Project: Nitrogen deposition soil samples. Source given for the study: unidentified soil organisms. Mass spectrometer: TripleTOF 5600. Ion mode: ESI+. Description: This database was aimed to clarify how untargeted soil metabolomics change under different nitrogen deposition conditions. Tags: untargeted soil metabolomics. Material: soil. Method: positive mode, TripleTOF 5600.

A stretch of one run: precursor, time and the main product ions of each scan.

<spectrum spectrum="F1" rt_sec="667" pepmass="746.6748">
<mass_to_charge>355.2965 384.3266 386.3420 401.3498 665.5923 683.6016 701.6135 746.6678</mass_to_charge>
<abundance>3 31 3 29 100 25 60 11</abundance>
</spectrum>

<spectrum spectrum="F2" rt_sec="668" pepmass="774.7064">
<mass_to_charge>74.0982 136.0608 384.3248 401.3533 403.3589 429.3797 477.3600 662.4959 665.5919 667.6457 683.6113 693.6359 697.6174 697.6808 701.5826 701.6105 701.6507 711.6754 715.6862 739.6531 756.6458 774.7056</mass_to_charge>
<abundance>45 15 27 40 5 14 5 6 74 9 34 11 30 6 14 51 30 9 18 6 3 100</abundance>
</spectrum>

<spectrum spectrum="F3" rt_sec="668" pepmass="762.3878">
<mass_to_charge>155.0680 173.0822 373.1965 384.3188 385.3283 386.3279 390.2214 401.3717 402.3537 403.3622 607.3778 666.5840 667.6041 667.6378 685.5758 685.6202 703.5978 703.6311 704.6432 717.6211 745.3537 762.3868</mass_to_charge>
<abundance>8 9 6 22 17 13 20 6 27 24 8 20 100 26 5 15 15 34 16 14 11 42</abundance>
</spectrum>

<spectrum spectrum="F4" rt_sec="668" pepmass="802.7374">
<mass_to_charge>102.1276 384.3167 385.3230 386.3213 401.3462 665.5848 665.6212 666.5992 667.5823 667.6245 668.6145 684.6146 685.5832 701.6192 703.6072 802.7450</mass_to_charge>
<abundance>100 16 27 16 4 41 5 77 54 82 10 10 21 52 39 73</abundance>
</spectrum>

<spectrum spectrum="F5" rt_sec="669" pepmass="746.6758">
<mass_to_charge>355.2975 384.3256 401.3515 665.5977 666.5882 669.6200 683.6059 701.6186 746.6740</mass_to_charge>
<abundance>7 43 34 100 6 3 23 56 6</abundance>
</spectrum>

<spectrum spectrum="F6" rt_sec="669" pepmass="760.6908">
<mass_to_charge>355.2979 384.3261 401.3529 665.5968 683.5833 683.6138 701.6214 760.7016</mass_to_charge>
<abundance>4 36 29 100 5 18 50 9</abundance>
</spectrum>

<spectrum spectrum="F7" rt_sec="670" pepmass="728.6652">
<mass_to_charge>100.1137 195.0380 355.2996 371.2737 381.3817 382.3764 384.3263 386.3476 401.3496 429.3752 647.6313 665.5913 665.6413 682.6601 683.6162 683.6326 683.6580 683.7289 693.5951 693.6310 710.6713 728.6692</mass_to_charge>
<abundance>7 9 13 13 18 10 46 16 23 14 100 86 43 39 33 54 41 13 35 9 45 9</abundance>
</spectrum>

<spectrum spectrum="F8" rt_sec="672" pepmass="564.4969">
<mass_to_charge>107.0837 118.1229 145.0981 163.1434 173.0791 195.0301 217.1918 219.2104 276.2386 276.2761 277.2377 511.4455 529.4498 547.2595 564.5008</mass_to_charge>
<abundance>6 3 8 4 4 9 18 5 26 21 16 18 100 51 22</abundance>
</spectrum>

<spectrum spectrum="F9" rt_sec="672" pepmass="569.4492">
<mass_to_charge>121.1065 181.0837 265.2802 278.2823 279.2888 389.1553 533.5138 551.5194 551.5341 553.2963 569.4526</mass_to_charge>
<abundance>1 2 5 6 2 9 3 31 9 12 100</abundance>
</spectrum>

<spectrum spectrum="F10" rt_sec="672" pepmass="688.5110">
<mass_to_charge>73.0475 147.0613 149.0722 164.0944 343.0172 344.0205 345.0292 358.3076 386.3285 387.3358 387.3532 401.3646 404.3597 405.3794 430.0753 431.0867 431.1011 432.0665 432.0905 509.4551 670.6187 688.5169</mass_to_charge>
<abundance>28 25 15 23 61 33 39 25 67 18 17 24 18 15 25 65 12 12 22 27 100 62</abundance>
</spectrum>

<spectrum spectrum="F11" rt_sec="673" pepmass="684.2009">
<mass_to_charge>73.0481 147.0654 207.0328 221.0846 266.9984 281.0504 324.9908 341.0171 355.0687 400.9837 429.0875 666.6021 684.2025</mass_to_charge>
<abundance>8 7 10 18 14 12 4 71 36 8 78 6 100</abundance>
</spectrum>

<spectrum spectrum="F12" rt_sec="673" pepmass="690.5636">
<mass_to_charge>80.0498 147.0630 207.0287 221.0826 239.0956 266.9922 281.0504 324.9984 326.9735 341.0054 341.0275 384.3139 655.5689 690.5572</mass_to_charge>
<abundance>1 2 8 12 2 14 12 12 1 16 33 6 6 100</abundance>
</spectrum>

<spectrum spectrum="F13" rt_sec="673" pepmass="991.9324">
<mass_to_charge>381.3812 392.3774 409.4062 551.3477 645.6194 648.6457 663.4493 663.6268 663.6472 673.6548 673.6885 690.5749 691.6562 973.9059 973.9314 973.9887</mass_to_charge>
<abundance>24 9 7 11 95 11 6 6 7 100 31 12 9 19 10 3</abundance>
</spectrum>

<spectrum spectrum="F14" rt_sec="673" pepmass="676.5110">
<mass_to_charge>133.0922 136.0639 359.3047 376.3301 384.3383 385.3267 403.3578 641.5757 641.5928 641.6249 659.6085 676.5077</mass_to_charge>
<abundance>5 26 16 2 6 2 2 7 10 24 16 100</abundance>
</spectrum>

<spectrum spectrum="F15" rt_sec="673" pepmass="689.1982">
<mass_to_charge>147.0700 149.0619 221.0836 223.0752 284.0374 284.0493 342.0266 343.0016 343.0304 344.0160 345.0209 346.0177 358.0570 358.0737 359.3114 430.0812 431.0792 432.0839 433.0948 434.0855 569.4227 672.5684</mass_to_charge>
<abundance>8 29 12 29 11 5 12 24 24 18 24 18 18 30 6 40 33 100 47 23 15 17</abundance>
</spectrum>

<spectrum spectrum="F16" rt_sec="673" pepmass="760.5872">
<mass_to_charge>355.2972 384.3257 401.3542 665.5961 683.6072 701.6191 760.5957</mass_to_charge>
<abundance>4 31 31 100 26 63 6</abundance>
</spectrum>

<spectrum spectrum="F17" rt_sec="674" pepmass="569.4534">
<mass_to_charge>147.0820 307.0679 403.1451 551.5227 569.4489</mass_to_charge>
<abundance>2 7 2 13 100</abundance>
</spectrum>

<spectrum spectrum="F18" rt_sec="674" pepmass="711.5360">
<mass_to_charge>100.1059 100.1123 381.3882 382.3936 384.3186 384.3909 620.5930 648.6230 648.6524 666.6566 666.6897 693.6784 711.5402</mass_to_charge>
<abundance>3 5 20 17 9 24 3 22 57 64 6 8 100</abundance>
</spectrum>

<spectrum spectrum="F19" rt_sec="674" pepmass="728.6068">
<mass_to_charge>97.1011 195.0391 382.3823 383.4075 384.3136 386.3296 386.3525 401.3541 578.5338 596.5209 596.5725 647.6049 647.6401 665.5965 665.6248 665.6667 669.6193 683.6060 683.6326 683.6665 693.6226 711.5479</mass_to_charge>
<abundance>5 6 17 15 12 5 13 34 10 10 23 13 75 100 10 7 31 5 21 45 10 11</abundance>
</spectrum>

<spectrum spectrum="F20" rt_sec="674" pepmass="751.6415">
<mass_to_charge>569.4395 647.6371</mass_to_charge>
<abundance>100 27</abundance>
</spectrum>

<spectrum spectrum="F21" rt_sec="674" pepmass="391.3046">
<mass_to_charge>77.0373 91.0563 105.0694 106.0727 107.0480 108.0503 117.0689 121.0636 122.0660 133.0630 134.0658 145.0636 147.0795 148.0844 149.0217 163.0722 164.0781 167.0329 173.0803 181.0846 182.0915 374.1897</mass_to_charge>
<abundance>4 6 20 9 17 9 5 10 5 50 25 10 21 9 100 14 10 6 6 11 7 9</abundance>
</spectrum>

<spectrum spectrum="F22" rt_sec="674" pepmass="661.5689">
<mass_to_charge>323.2500 323.2664 358.3141 564.5336 661.5733</mass_to_charge>
<abundance>2 3 6 1 100</abundance>
</spectrum>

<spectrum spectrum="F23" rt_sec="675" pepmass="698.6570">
<mass_to_charge>60.0869 105.0669 663.6014 680.6346 698.6593</mass_to_charge>
<abundance>15 5 85 99 100</abundance>
</spectrum>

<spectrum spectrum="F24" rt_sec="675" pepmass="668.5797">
<mass_to_charge>105.0686 356.3469 381.3808 382.3848 383.3716 384.3167 384.3954 385.3228 386.3362 386.3503 387.3520 401.3432 402.3585 403.3665 404.3705 480.3844 498.4049 632.5695 650.5740 650.6235 651.4962 668.5781</mass_to_charge>
<abundance>3 4 4 5 4 6 6 6 13 6 9 4 8 5 3 3 5 3 93 12 3 100</abundance>
</spectrum>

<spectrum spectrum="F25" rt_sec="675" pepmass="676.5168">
<mass_to_charge>105.0734 114.1258 136.0626 358.3145 359.3178 360.3118 360.3324 377.3500 384.3270 385.3355 386.3333 387.3391 395.1868 401.3445 403.3670 641.5446 641.5850 658.4891 658.5353 659.4304 659.6025 676.5081</mass_to_charge>
<abundance>2 2 24 5 2 2 2 2 2 4 2 1 3 2 4 4 24 4 2 5 7 100</abundance>
</spectrum>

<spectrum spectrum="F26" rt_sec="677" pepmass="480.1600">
<mass_to_charge>46.0712 87.0455 89.0569 102.1277 107.0538 133.0633 147.0829 163.0740 181.0825 207.0326 223.0654 281.0535 339.2358 395.1802 462.4875 463.2733</mass_to_charge>
<abundance>3 4 3 4 3 3 25 6 14 8 17 13 6 100 14 5</abundance>
</spectrum>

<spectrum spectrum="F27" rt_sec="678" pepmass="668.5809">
<mass_to_charge>105.0689 294.2459 385.3273 386.3336 386.3461 387.3506 404.3695 498.4262 632.5583 632.5853 650.5678 650.6470 650.6811 668.5773</mass_to_charge>
<abundance>4 7 7 5 5 7 8 19 6 4 100 14 8 95</abundance>
</spectrum>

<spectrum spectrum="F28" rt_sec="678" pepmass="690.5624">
<mass_to_charge>89.0587 387.3393 650.5948 655.5742</mass_to_charge>
<abundance>32 58 25 100</abundance>
</spectrum>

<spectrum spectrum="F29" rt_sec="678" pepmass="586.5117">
<mass_to_charge>71.0851 87.0444 116.9675 133.0823 133.0880 163.0766 191.1822 243.2214 276.2749 309.2823 507.4007 568.5464 569.3921</mass_to_charge>
<abundance>4 26 10 27 16 6 6 15 23 49 42 100 22</abundance>
</spectrum>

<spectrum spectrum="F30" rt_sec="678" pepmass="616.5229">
<mass_to_charge>85.1017 89.0610 133.0849 177.1105 479.2244 581.5270 599.4552 616.5215</mass_to_charge>
<abundance>1 2 1 1 3 1 10 100</abundance>
</spectrum>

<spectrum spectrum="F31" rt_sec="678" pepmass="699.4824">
<mass_to_charge>80.0524 382.3062 384.3237 400.3690 401.3527 452.4386 452.4550 470.4451 470.4634 552.5090 616.5179 619.5148 619.5552 640.5590 640.5822 663.5590 663.5779 663.5934 665.5681 681.6057</mass_to_charge>
<abundance>16 37 36 7 13 8 23 16 8 17 14 9 5 9 14 70 14 100 9 57</abundance>
</spectrum>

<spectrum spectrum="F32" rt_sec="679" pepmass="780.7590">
<mass_to_charge>100.1110 195.0467 364.3475 364.3676 381.3812 591.5328 645.6277 663.6265 681.6211 681.6523 723.5792 723.6072</mass_to_charge>
<abundance>5 6 8 4 19 10 100 24 16 52 5 6</abundance>
</spectrum>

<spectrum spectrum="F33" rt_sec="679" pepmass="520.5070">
<mass_to_charge>46.0685 74.0981 252.2682 264.2683 282.2736 520.5012</mass_to_charge>
<abundance>18 7 10 100 18 67</abundance>
</spectrum>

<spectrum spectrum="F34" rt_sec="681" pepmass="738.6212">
<mass_to_charge>74.0988 102.1287 381.3727 381.3925 383.4014 395.1767 549.4571 549.4872 618.5334 637.6033 647.6048 647.6278 647.6492 647.6869 663.6044 665.6341 665.6644 675.6732 679.6019 693.6953 720.5266 738.6105</mass_to_charge>
<abundance>4 3 3 4 4 2 6 30 3 2 3 11 11 3 3 5 29 12 2 17 2 100</abundance>
</spectrum>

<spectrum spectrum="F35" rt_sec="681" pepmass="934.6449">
<mass_to_charge>127.0386 137.1339 233.2236 251.2345 325.2701 325.2871 343.2835 377.2615 395.2776 395.3087 413.2824 575.3453 604.5273 647.6286 719.5270 737.5477 738.6481 755.5342 755.5681 755.5827 917.4180 934.6321</mass_to_charge>
<abundance>5 3 8 4 9 6 14 3 37 6 100 7 6 12 10 24 5 5 5 8 5 32</abundance>
</spectrum>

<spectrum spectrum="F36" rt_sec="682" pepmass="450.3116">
<mass_to_charge>60.0812 105.0695 107.0505 119.0818 121.0644 133.0638 135.0791 145.0649 147.0774 165.0869 181.0860 223.1279</mass_to_charge>
<abundance>5 13 25 7 7 100 11 9 53 4 56 17</abundance>
</spectrum>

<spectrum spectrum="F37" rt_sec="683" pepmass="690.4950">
<mass_to_charge>89.0636 150.0749 618.5569 637.5785 645.6085 673.4907</mass_to_charge>
<abundance>24 6 100 13 26 26</abundance>
</spectrum>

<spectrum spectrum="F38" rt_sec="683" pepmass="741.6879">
<mass_to_charge>381.3732 382.3741 382.3939 384.3221 401.3458 442.4033 459.4441 645.6109 646.6285 663.6608 664.6149 664.6350 664.6721 681.6287 682.6370 682.6583 723.6694</mass_to_charge>
<abundance>7 6 9 10 11 30 9 5 100 4 4 27 6 4 34 35 48</abundance>
</spectrum>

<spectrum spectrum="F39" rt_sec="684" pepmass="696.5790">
<mass_to_charge>100.1108 135.1227 177.1085 233.1875 355.3653 364.3700 381.3763 423.3149 425.3187 425.3389 549.4887 619.5784 619.6133 637.6111 637.6376 647.6135 661.5613 665.6340 678.5899 678.6716 679.6168 696.5872</mass_to_charge>
<abundance>7 11 7 10 28 9 16 56 41 10 100 22 69 8 35 33 30 19 53 17 13 65</abundance>
</spectrum>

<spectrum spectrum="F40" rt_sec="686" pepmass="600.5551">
<mass_to_charge>252.2652 254.2895 264.2688 265.2574 282.2787 300.2863 383.3126 411.3439 439.3810 546.5152 564.5274 564.5651 582.5387 600.5567</mass_to_charge>
<abundance>4 4 9 4 28 7 8 5 6 4 23 7 100 54</abundance>
</spectrum>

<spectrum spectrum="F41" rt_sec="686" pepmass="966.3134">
<mass_to_charge>266.9916 281.0501 341.0154 341.0304 355.0682 355.1040 371.0942 429.0890 445.1247 646.6322 647.6239 647.6454 889.1793 889.2094 889.2397</mass_to_charge>
<abundance>3 42 37 12 100 4 40 63 37 27 37 11 25 28 12</abundance>
</spectrum>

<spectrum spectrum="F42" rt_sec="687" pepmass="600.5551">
<mass_to_charge>91.0561 97.0997 135.1179 264.2672 265.2434 282.2751 282.2846 292.2681 300.2827 342.3085 350.2354 383.3126 411.3391 439.3692 564.5220 564.5483 582.5402 600.5485</mass_to_charge>
<abundance>3 4 3 29 4 24 6 6 13 3 12 5 11 4 19 26 100 65</abundance>
</spectrum>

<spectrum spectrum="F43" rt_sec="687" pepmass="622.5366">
<mass_to_charge>159.1131 334.2477 335.2439 336.2434 352.2565 353.2606 354.2581 563.4554 586.4863 586.5394 622.5351</mass_to_charge>
<abundance>1 3 1 2 1 1 8 12 1 2 100</abundance>
</spectrum>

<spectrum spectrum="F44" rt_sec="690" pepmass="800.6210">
<mass_to_charge>100.1130 184.0723 339.2910 355.3008 384.3228 401.3517 523.4691 603.5292 665.5939 683.6047 701.6160 800.6207</mass_to_charge>
<abundance>5 3 15 3 22 27 5 15 100 23 55 14</abundance>
</spectrum>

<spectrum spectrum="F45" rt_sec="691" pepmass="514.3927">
<mass_to_charge>45.0379 87.0465 89.0612 122.0934 127.1482 133.0883 142.1623 497.3769 514.3925</mass_to_charge>
<abundance>13 3 46 12 13 30 4 100 51</abundance>
</spectrum>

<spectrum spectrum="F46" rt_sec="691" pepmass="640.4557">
<mass_to_charge>111.1187 306.2370 339.1983 356.2267 374.2041 374.2314 542.4821 622.4392 640.4561</mass_to_charge>
<abundance>7 20 6 15 3 10 31 100 73</abundance>
</spectrum>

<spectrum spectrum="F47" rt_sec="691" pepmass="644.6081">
<mass_to_charge>105.0691 241.2201 308.2650 344.2977 358.3055 389.3519 585.5533 627.5829 644.6086</mass_to_charge>
<abundance>42 4 5 10 15 5 19 100 39</abundance>
</spectrum>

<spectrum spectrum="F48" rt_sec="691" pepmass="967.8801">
<mass_to_charge>384.3270 386.3352 401.3351 401.3495 401.3652 403.3603 414.3674 665.5900 665.6113 665.6265 666.6163 667.5906 667.6131 949.8423 967.8706</mass_to_charge>
<abundance>18 26 5 3 13 7 2 39 7 2 2 22 47 38 100</abundance>
</spectrum>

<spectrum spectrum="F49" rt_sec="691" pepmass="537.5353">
<mass_to_charge>147.0608 224.0664 281.0516 281.2947 282.0514 282.0749 282.2784 283.0412 283.0624 299.0681 299.3062 299.3190 415.0415 537.5273</mass_to_charge>
<abundance>11 3 23 31 16 5 100 9 6 4 18 7 5 54</abundance>
</spectrum>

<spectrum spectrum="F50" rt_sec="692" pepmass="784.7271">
<mass_to_charge>100.1121 102.1317 122.0979 151.0629 195.0378 384.3268 384.3448 386.3327 401.3573 403.3666 649.6367 665.5770 667.5912 667.6188 685.6222 724.6029 749.6183 784.7258</mass_to_charge>
<abundance>16 18 13 19 7 21 10 44 15 61 10 10 66 61 100 41 10 39</abundance>
</spectrum>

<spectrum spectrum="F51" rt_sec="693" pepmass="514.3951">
<mass_to_charge>45.0382 89.0611 133.0846 215.2052 497.3788 514.3904</mass_to_charge>
<abundance>5 74 100 69 70 18</abundance>
</spectrum>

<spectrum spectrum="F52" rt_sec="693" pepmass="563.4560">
<mass_to_charge>174.0815 276.2256 276.2395 281.2979 282.2831 308.2907 318.2827 360.3294 546.2648 563.4489</mass_to_charge>
<abundance>10 16 14 12 30 30 26 100 56 28</abundance>
</spectrum>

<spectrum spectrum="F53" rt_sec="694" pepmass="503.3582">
<mass_to_charge>89.0582 122.0917 486.3414</mass_to_charge>
<abundance>14 100 66</abundance>
</spectrum>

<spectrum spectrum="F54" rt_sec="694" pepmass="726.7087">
<mass_to_charge>364.3592 381.3824 645.6279 649.6504 663.6339 667.6724 681.6476</mass_to_charge>
<abundance>6 31 100 3 24 3 74</abundance>
</spectrum>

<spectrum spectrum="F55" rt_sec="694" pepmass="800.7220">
<mass_to_charge>100.1125 339.2866 364.3591 381.3846 384.3281 401.3543 523.4760 645.6224 665.6014 665.6530 683.6033 701.6181 726.6093 800.7227</mass_to_charge>
<abundance>4 4 3 7 27 26 6 11 100 6 28 44 4 19</abundance>
</spectrum>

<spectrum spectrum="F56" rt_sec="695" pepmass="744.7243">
<mass_to_charge>384.3253 386.3383 401.3496 403.3640 663.5751 667.6088 681.6019 685.6146 685.6361 695.6458</mass_to_charge>
<abundance>17 35 19 19 5 100 4 14 14 5</abundance>
</spectrum>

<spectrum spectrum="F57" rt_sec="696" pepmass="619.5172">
<mass_to_charge>173.0808 195.0259 284.2630 332.2920 334.2445 335.2332 352.2485 353.1339 374.3446 381.3891 398.3626 416.3723 416.3937 416.4096 601.4677 602.4796 619.5182</mass_to_charge>
<abundance>4 10 4 80 8 8 18 6 88 6 6 38 96 13 30 10 100</abundance>
</spectrum>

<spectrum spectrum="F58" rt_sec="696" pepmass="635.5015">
<mass_to_charge>89.0642 291.2351 332.2836 332.2986 334.2384 352.2486 360.2589 381.2926 582.4559 590.5782 600.4353 600.4681 618.4719 618.5118 635.4931</mass_to_charge>
<abundance>4 5 4 11 31 19 4 6 5 7 5 67 100 14 5</abundance>
</spectrum>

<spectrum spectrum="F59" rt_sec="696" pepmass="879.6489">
<mass_to_charge>116.9686 134.9774 195.0347 639.4783 667.5923 667.6319 685.6245 723.6022 879.6454</mass_to_charge>
<abundance>4 3 100 7 20 10 49 3 82</abundance>
</spectrum>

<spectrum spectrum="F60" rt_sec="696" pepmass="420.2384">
<mass_to_charge>41.0432 46.0678 57.0725 73.0650 79.0558 80.0504 97.0648 107.0515 108.0527 117.0729 133.0680 147.0808 149.0282 163.0773 171.1372 215.1192 335.1230 403.2296</mass_to_charge>
<abundance>4 12 7 30 11 21 6 37 3 13 22 49 25 49 37 9 100 18</abundance>
</spectrum>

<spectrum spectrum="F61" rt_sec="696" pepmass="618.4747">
<mass_to_charge>334.2299 334.2495 352.2600 573.3873 582.4396 600.4332 600.4686 601.3121 601.3341 601.4581 618.4810</mass_to_charge>
<abundance>16 16 33 8 8 13 100 16 5 5 19</abundance>
</spectrum>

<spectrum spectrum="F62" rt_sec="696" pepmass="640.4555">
<mass_to_charge>195.0398 259.2363 306.2382 306.2517 356.2159 374.2288 446.2972 604.4478 604.4755 622.4330 622.4664 622.5818 640.4584</mass_to_charge>
<abundance>6 5 3 6 15 17 5 14 3 48 16 8 100</abundance>
</spectrum>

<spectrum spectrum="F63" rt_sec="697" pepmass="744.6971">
<mass_to_charge>384.3263 386.3418 401.3536 403.3738 663.5854 667.6082 685.5920 685.6191 744.6887</mass_to_charge>
<abundance>26 32 17 17 5 100 6 31 19</abundance>
</spectrum>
